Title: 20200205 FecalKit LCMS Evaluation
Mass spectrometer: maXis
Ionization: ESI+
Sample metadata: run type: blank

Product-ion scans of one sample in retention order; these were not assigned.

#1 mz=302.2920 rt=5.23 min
[82.9134, 7]
[103.0152, 9]
[135.9830, 11]
[140.9991, 9]
[158.9776, 11]
[187.0432, 11]
[203.1633, 10]
[212.9868, 8]
[246.8143, 8]
[256.8648, 8]
[265.0698, 10]
[274.0619, 9]
[282.9949, 9]
[302.2938, 100]

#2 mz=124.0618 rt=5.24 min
[82.0995, 4]
[84.9319, 5]
[99.9202, 3]
[105.0412, 3]
[115.9184, 5]
[124.0612, 100]

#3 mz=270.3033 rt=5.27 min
[82.9127, 8]
[105.0457, 10]
[121.0756, 8]
[126.9810, 12]
[182.9361, 10]
[186.2043, 12]
[186.9347, 8]
[188.9035, 15]
[214.1239, 8]
[222.8762, 11]
[235.0897, 10]
[245.0831, 9]
[260.1052, 10]
[270.3033, 100]

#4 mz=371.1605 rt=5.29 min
[116.9613, 48]
[123.0963, 75]
[151.1253, 52]
[253.9666, 56]
[254.9114, 48]
[288.9831, 95]
[330.0004, 49]
[334.1113, 74]
[335.2152, 50]
[348.9992, 100]
[349.3395, 52]
[349.8700, 58]
[350.8829, 49]
[358.0008, 51]

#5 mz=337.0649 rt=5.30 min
[98.9788, 6]
[119.0600, 5]
[120.9367, 6]
[169.0326, 8]
[179.0884, 6]
[207.8540, 6]
[217.1047, 5]
[226.9043, 5]
[227.9893, 6]
[276.8776, 6]
[293.9939, 5]
[302.2851, 8]
[335.2110, 10]
[337.0661, 100]

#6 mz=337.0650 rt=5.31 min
[124.0200, 8]
[153.1038, 11]
[183.8077, 8]
[191.0517, 9]
[196.8843, 8]
[204.8852, 9]
[224.0341, 8]
[226.9995, 7]
[255.8775, 8]
[259.8653, 7]
[260.9481, 7]
[316.1120, 9]
[318.0817, 8]
[337.0670, 100]

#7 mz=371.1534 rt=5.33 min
[76.9706, 28]
[99.9601, 20]
[115.0450, 23]
[155.0330, 21]
[156.9953, 24]
[227.9141, 24]
[228.8943, 26]
[229.9029, 24]
[326.9652, 38]
[348.0031, 29]
[348.9949, 23]
[353.4287, 22]
[366.9145, 22]
[371.1564, 100]

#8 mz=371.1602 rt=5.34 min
[123.0152, 55]
[144.9709, 47]
[171.0605, 43]
[207.9328, 46]
[222.8713, 44]
[222.9245, 73]
[229.9077, 44]
[302.0383, 44]
[329.8959, 66]
[332.9114, 56]
[333.0073, 61]
[339.9902, 87]
[348.9980, 100]
[358.0017, 63]

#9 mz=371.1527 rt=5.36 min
[111.0560, 12]
[178.9413, 17]
[183.0829, 12]
[193.9096, 11]
[268.2440, 13]
[268.9051, 13]
[271.1943, 12]
[276.1311, 13]
[306.9045, 13]
[338.0155, 12]
[339.6632, 14]
[350.8716, 21]
[369.1831, 19]
[371.1550, 100]

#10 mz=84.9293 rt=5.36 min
[84.0514, 13]
[84.9294, 100]

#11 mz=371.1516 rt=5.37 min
[94.9876, 11]
[95.0225, 14]
[109.0374, 11]
[109.0862, 12]
[127.0165, 12]
[185.1025, 12]
[229.9060, 11]
[287.8947, 14]
[312.9181, 12]
[327.8558, 11]
[348.9881, 17]
[355.9527, 15]
[359.9991, 20]
[371.1530, 100]

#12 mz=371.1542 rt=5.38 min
[82.9149, 10]
[117.9777, 14]
[193.9803, 11]
[210.1280, 11]
[251.9074, 11]
[309.6684, 13]
[321.2056, 13]
[330.9792, 11]
[332.1507, 11]
[343.0650, 11]
[348.9926, 11]
[358.0017, 13]
[369.2550, 12]
[371.1555, 100]

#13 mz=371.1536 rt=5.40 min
[95.0552, 10]
[169.0647, 14]
[172.8716, 12]
[195.0050, 16]
[201.1452, 13]
[247.7822, 15]
[259.0964, 13]
[316.9919, 12]
[317.1573, 14]
[324.9192, 19]
[327.9894, 10]
[330.3705, 14]
[348.9952, 16]
[371.1579, 100]

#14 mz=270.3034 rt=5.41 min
[80.9179, 2]
[81.0389, 2]
[95.0550, 2]
[101.0305, 2]
[171.0208, 3]
[175.9863, 2]
[186.2015, 11]
[188.8994, 2]
[214.9902, 2]
[240.9790, 2]
[242.9044, 2]
[243.0083, 2]
[265.0476, 2]
[270.3026, 100]

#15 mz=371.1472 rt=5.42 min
[76.9722, 75]
[83.0533, 79]
[100.9439, 81]
[127.0335, 100]
[137.1083, 92]
[184.8903, 88]
[204.0534, 83]
[227.9081, 88]
[248.9055, 81]
[279.0323, 81]
[280.0904, 77]
[320.9868, 81]
[328.6739, 85]
[338.9878, 92]

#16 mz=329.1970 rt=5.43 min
[140.8934, 11]
[181.0446, 10]
[198.8242, 11]
[243.0775, 9]
[244.9796, 9]
[254.9917, 11]
[270.9229, 9]
[279.9769, 12]
[293.9616, 9]
[295.0613, 10]
[296.0560, 12]
[316.9377, 8]
[327.1745, 11]
[329.1998, 100]

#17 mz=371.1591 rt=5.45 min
[99.0501, 5]
[150.0384, 6]
[199.0038, 11]
[239.1325, 5]
[260.1829, 6]
[263.9330, 6]
[280.1148, 9]
[299.9791, 7]
[322.9286, 6]
[330.9668, 6]
[349.0063, 6]
[351.1761, 7]
[369.1797, 11]
[371.1554, 100]

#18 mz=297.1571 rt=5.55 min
[84.9264, 6]
[97.0354, 6]
[99.9581, 13]
[124.9539, 8]
[125.0355, 7]
[203.0453, 9]
[209.8869, 7]
[232.9183, 12]
[239.1602, 6]
[242.9924, 8]
[254.2657, 7]
[255.9424, 10]
[258.9575, 10]
[297.1572, 100]

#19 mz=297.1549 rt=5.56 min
[90.9465, 8]
[125.1071, 6]
[234.9195, 6]
[236.1497, 6]
[249.0049, 6]
[255.0730, 6]
[262.8935, 6]
[264.0873, 7]
[266.0681, 7]
[267.9937, 8]
[295.0271, 7]
[295.1347, 6]
[295.1885, 11]
[297.1584, 100]

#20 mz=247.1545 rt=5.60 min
[124.0625, 100]
[130.8919, 11]
[132.8820, 5]
[148.0652, 10]
[180.8865, 9]
[203.1142, 9]
[212.1304, 12]
[222.8816, 5]
[228.8370, 8]

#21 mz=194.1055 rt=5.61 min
[81.9954, 8]
[107.0221, 7]
[107.9350, 7]
[132.0723, 14]
[135.0202, 36]
[137.1172, 9]
[139.0888, 9]
[151.9570, 12]
[154.9427, 8]
[156.9992, 10]
[157.9999, 15]
[167.0539, 9]
[172.8923, 10]
[194.1041, 100]

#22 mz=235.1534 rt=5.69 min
[84.9311, 13]
[105.9902, 8]
[112.9602, 7]
[114.9282, 8]
[151.9176, 20]
[176.9824, 9]
[178.9995, 8]
[179.0867, 13]
[195.9989, 8]
[203.9786, 7]
[210.9774, 7]
[212.0684, 10]
[230.9813, 7]
[235.1552, 100]

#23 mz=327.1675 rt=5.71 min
[98.0754, 13]
[121.0735, 14]
[140.8892, 16]
[146.0400, 11]
[147.0108, 13]
[191.9805, 12]
[201.0205, 12]
[210.9821, 13]
[252.9248, 14]
[287.9343, 15]
[306.0569, 19]
[313.1045, 16]
[318.0509, 13]
[327.1684, 100]

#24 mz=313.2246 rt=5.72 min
[84.9976, 5]
[149.0636, 6]
[179.0892, 5]
[232.9123, 6]
[237.1022, 7]
[252.8970, 5]
[258.9467, 6]
[267.9134, 6]
[268.0462, 5]
[273.9378, 5]
[295.2140, 8]
[311.1356, 22]
[311.2643, 6]
[313.2264, 100]

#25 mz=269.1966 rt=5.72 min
[84.9309, 22]
[85.0721, 13]
[93.0377, 15]
[99.0504, 15]
[102.0249, 12]
[166.0732, 14]
[166.9642, 13]
[197.1575, 14]
[232.9465, 12]
[235.1112, 14]
[235.1981, 14]
[247.9416, 14]
[251.0710, 13]
[269.1933, 100]

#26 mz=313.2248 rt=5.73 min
[122.9602, 4]
[123.9956, 6]
[139.0084, 4]
[149.0393, 5]
[197.0563, 4]
[199.0136, 3]
[218.9330, 4]
[248.0604, 4]
[248.9635, 3]
[270.9015, 3]
[271.9291, 5]
[292.9342, 5]
[296.0897, 6]
[313.2248, 100]

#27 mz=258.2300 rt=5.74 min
[123.0224, 4]
[130.0061, 4]
[147.0555, 5]
[164.0616, 5]
[176.9864, 5]
[181.1375, 5]
[183.0930, 6]
[193.0845, 5]
[216.8674, 6]
[223.0308, 11]
[230.2325, 15]
[231.2400, 5]
[240.2162, 8]
[258.2305, 100]

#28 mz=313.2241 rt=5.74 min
[99.9902, 11]
[109.0440, 13]
[172.0673, 15]
[181.0514, 20]
[211.9417, 11]
[216.9978, 12]
[217.1413, 10]
[233.0751, 13]
[235.1133, 11]
[243.9364, 15]
[245.9703, 13]
[288.0129, 10]
[311.1371, 19]
[313.2257, 100]

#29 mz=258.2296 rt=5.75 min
[85.0700, 3]
[109.0438, 2]
[142.8885, 4]
[168.8405, 3]
[179.0882, 2]
[189.0417, 3]
[198.9757, 3]
[207.0145, 2]
[230.2351, 41]
[232.2278, 2]
[240.2164, 11]
[241.2229, 4]
[242.9437, 3]
[258.2288, 100]

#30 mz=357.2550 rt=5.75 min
[113.0332, 16]
[121.0066, 19]
[133.0123, 17]
[159.0018, 22]
[225.0602, 19]
[243.9159, 21]
[272.9017, 23]
[301.8652, 36]
[307.9584, 22]
[327.1679, 38]
[335.9813, 20]
[336.8475, 19]
[355.2684, 16]
[357.2529, 100]
